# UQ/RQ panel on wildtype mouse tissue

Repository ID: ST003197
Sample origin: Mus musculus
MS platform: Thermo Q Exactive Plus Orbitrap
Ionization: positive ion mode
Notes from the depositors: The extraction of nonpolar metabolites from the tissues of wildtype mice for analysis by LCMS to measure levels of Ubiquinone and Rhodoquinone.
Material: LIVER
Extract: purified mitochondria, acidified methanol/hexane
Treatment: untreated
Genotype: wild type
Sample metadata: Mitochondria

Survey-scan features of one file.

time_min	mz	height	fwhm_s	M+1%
9.75	836.601	1.8e5	2	-
9.75	812.629	6.1e5	4	-
9.75	808.591	4.9e5	8	-
9.75	756.558	1.8e5	10	48
9.75	881.443	1.3e5	2	-
9.75	765.150	9.4e4	5	-
9.75	789.626	1.1e5	2	-
9.76	760.586	2.6e6	10	44
9.76	810.602	1.3e6	9	51
9.76	758.571	1.2e6	10	48
9.76	784.594	7.9e5	17	-
9.76	834.603	4.5e5	8	-
9.76	809.603	1.8e5	6	-
9.76	797.998	1.0e5	4	-
9.76	814.668	9.0e4	2	-
9.76	757.560	8.9e4	6	-
9.76	837.594	1.0e5	1	-
9.76	828.460	9.3e4	0	-
9.76	787.609	1.4e6	7	-
9.76	784.479	1.2e5	1	-
9.76	780.552	1.8e5	2	56
9.76	765.751	1.4e5	3	-
9.76	797.498	1.1e5	2	-
9.77	788.633	4.7e5	6	-
9.77	835.603	2.3e5	8	-
9.77	759.428	2.8e5	5	-
9.77	814.698	1.1e5	1	-
9.77	735.574	1.1e5	8	-
9.77	916.451	1.5e5	4	-
9.77	797.002	2.3e5	4	-
9.77	813.649	1.9e5	1	-
9.78	649.518	4.4e5	17	-
9.78	818.437	2.7e5	16	-
9.78	762.618	2.4e5	1	-
9.78	765.297	1.8e5	3	-
9.78	917.467	1.0e5	5	-
9.78	789.651	9.0e4	2	-
9.79	790.537	9.0e6	17	50
9.79	791.980	5.6e5	8	-
9.79	804.990	2.5e5	8	-
9.79	864.442	2.4e5	17	-
9.79	765.235	2.0e5	8	-
9.79	819.441	1.9e5	14	-
9.79	813.666	1.5e5	6	-
9.79	764.151	1.3e5	1	-
9.79	862.451	9.3e4	1	-
9.79	880.438	1.1e5	1	-
9.79	814.533	1.2e5	1	-
9.79	844.447	1.0e5	13	-
9.79	783.495	2.8e5	1	-
9.79	762.596	1.9e5	5	-
9.80	650.520	2.2e5	16	-
9.80	786.503	4.6e5	2	-
9.80	885.420	1.4e5	2	-
9.80	883.441	1.3e5	2	-
9.80	861.416	1.0e5	2	-
9.81	883.407	1.4e5	2	-
9.82	765.751	1.0e5	7	-
9.82	835.619	1.3e5	1	-
9.82	832.605	9.9e4	2	-
9.83	876.385	8.9e4	5	-
9.83	880.430	3.3e5	8	-
9.83	789.518	9.3e4	3	-
9.83	966.489	9.1e4	10	-
9.84	941.489	1.7e5	11	62
9.84	982.288	8.8e4	4	-
9.84	854.416	1.5e6	7	54
9.84	881.420	1.8e5	1	-
9.84	882.423	1.7e5	8	-
9.84	852.411	1.2e5	7	-
9.84	946.300	8.8e4	6	-
9.84	881.442	1.5e5	5	-
9.84	914.455	1.2e5	10	-
9.84	831.426	9.7e4	2	-
9.84	809.580	9.5e4	1	-
9.85	885.437	8.8e4	4	-
9.86	783.576	1.2e5	5	-
9.87	831.420	1.1e5	11	-
9.87	913.452	2.0e5	11	-
9.89	830.414	1.8e5	11	-
9.89	832.425	8.9e4	6	-
9.90	809.606	9.6e4	3	-
9.91	882.439	9.0e4	1	-
9.92	860.540	1.4e5	7	-
9.93	835.595	9.2e4	1	-
9.96	809.607	1.0e5	3	-
9.96	876.557	2.2e5	9	-
9.98	877.563	1.2e5	8	-
9.98	905.606	1.1e5	9	-
9.99	902.590	1.1e5	2	-
9.99	834.601	1.5e5	1	-
10.00	764.634	1.9e5	5	-
10.01	918.547	1.0e5	3	-
10.01	944.551	9.4e4	1	41
10.02	829.556	1.6e5	4	-
10.03	786.499	3.2e6	4	47
10.03	812.509	1.1e6	5	51
10.03	881.516	4.1e5	4	51
10.03	909.546	4.0e5	4	-
10.03	876.455	1.7e5	1	43
10.03	852.459	1.4e5	2	48
10.03	944.432	1.4e5	1	49
10.03	866.438	1.3e5	4	49
10.03	834.476	3.4e5	2	59
10.03	810.482	1.6e5	2	26
10.03	931.536	1.2e5	3	52
10.03	809.467	4.9e5	2	-
10.03	784.482	4.5e5	3	47
10.03	903.485	1.6e5	1	-
10.03	762.501	1.6e6	5	48
10.04	910.553	2.0e5	5	67
10.04	828.553	2.9e5	4	-
10.04	907.524	1.7e5	5	61
10.04	781.560	1.1e5	5	-
10.04	858.524	9.8e4	4	-
10.04	808.588	3.6e5	6	44
10.04	883.535	1.2e5	7	37
10.05	740.624	1.2e5	2	-
10.06	877.565	1.9e5	36	-
10.06	844.534	9.6e4	1	50
10.07	778.471	2.8e5	3	46
10.07	798.543	9.8e4	2	47
10.07	802.474	5.8e5	3	47
10.07	829.519	1.0e5	2	-
10.08	764.234	1.1e5	12	53
10.10	788.620	1.9e5	4	-
10.11	764.813	9.8e4	21	-
10.11	789.522	9.1e4	2	-
10.13	835.601	9.0e4	4	-
10.13	789.498	9.9e4	1	-
10.14	600.507	3.6e5	52	-
10.14	788.642	2.2e5	6	-
10.17	789.499	1.1e5	1	-
10.17	828.549	9.3e4	2	-
10.20	789.523	1.1e5	2	-
10.22	740.523	1.1e7	45	46
10.22	786.602	1.7e6	11	-
10.26	786.601	1.6e6	1	-
10.26	690.507	2.1e5	38	-
10.28	835.622	1.2e5	11	-
10.28	691.510	9.2e4	38	-
10.33	835.621	1.1e5	3	-
10.35	835.596	1.0e5	2	-
10.39	764.632	9.2e4	2	-
10.39	835.621	1.0e5	2	-
10.49	748.527	3.9e5	51	-
10.52	835.621	1.1e5	33	-
10.57	789.504	1.9e5	46	-
10.57	816.560	1.0e5	47	-
10.58	749.530	1.9e5	50	-
10.92	762.501	1.3e5	15	-
10.98	820.448	1.1e5	12	-
10.98	822.451	1.7e5	9	62
10.98	772.443	9.5e4	8	-
10.99	824.458	1.1e5	10	-
11.26	789.502	1.1e5	29	-
